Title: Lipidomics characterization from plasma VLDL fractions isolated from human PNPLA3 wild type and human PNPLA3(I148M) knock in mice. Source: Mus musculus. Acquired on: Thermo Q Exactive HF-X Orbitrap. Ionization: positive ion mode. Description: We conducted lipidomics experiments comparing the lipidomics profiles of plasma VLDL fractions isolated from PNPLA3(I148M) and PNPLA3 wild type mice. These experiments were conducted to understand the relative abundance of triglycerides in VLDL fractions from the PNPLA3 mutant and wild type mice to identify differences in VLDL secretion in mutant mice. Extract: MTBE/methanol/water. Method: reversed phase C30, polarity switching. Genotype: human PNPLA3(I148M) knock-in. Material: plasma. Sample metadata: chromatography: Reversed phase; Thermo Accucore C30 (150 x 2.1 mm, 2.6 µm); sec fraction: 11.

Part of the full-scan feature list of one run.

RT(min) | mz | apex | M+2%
1.19 | 364.196 | 1.1e5 | -
1.19 | 363.285 | 1.1e5 | -
1.19 | 351.178 | 1.0e5 | -
1.19 | 221.149 | 1.0e5 | -
1.19 | 211.097 | 1.0e5 | -
1.20 | 252.217 | 3.2e5 | -
1.20 | 309.167 | 2.9e5 | -
1.20 | 285.167 | 2.9e5 | -
1.20 | 321.166 | 2.7e5 | -
1.20 | 318.191 | 2.5e5 | -
1.20 | 281.173 | 2.3e5 | -
1.20 | 216.196 | 2.3e5 | -
1.20 | 336.202 | 2.2e5 | -
1.20 | 280.212 | 2.1e5 | -
1.20 | 292.176 | 2.0e5 | -
1.20 | 279.157 | 2.0e5 | -
1.20 | 299.126 | 1.9e5 | -
1.20 | 204.175 | 1.9e5 | -
1.20 | 337.197 | 1.9e5 | -
1.20 | 309.131 | 1.7e5 | -
1.20 | 218.190 | 1.7e5 | -
1.20 | 286.201 | 1.7e5 | -
1.20 | 227.164 | 1.7e5 | -
1.20 | 284.186 | 1.6e5 | -
1.20 | 220.170 | 1.5e5 | -
1.20 | 258.206 | 1.4e5 | -
1.20 | 286.238 | 1.4e5 | -
1.20 | 228.138 | 1.4e5 | -
1.20 | 238.178 | 1.4e5 | -
1.20 | 290.196 | 1.3e5 | -
1.20 | 287.183 | 1.3e5 | -
1.20 | 242.175 | 1.3e5 | -
1.20 | 213.148 | 1.3e5 | -
1.20 | 306.191 | 1.3e5 | -
1.20 | 283.189 | 1.3e5 | -
1.20 | 314.181 | 1.3e5 | -
1.20 | 237.148 | 1.2e5 | -
1.20 | 308.170 | 1.2e5 | -
1.20 | 213.076 | 1.1e5 | -
1.20 | 232.206 | 1.1e5 | -
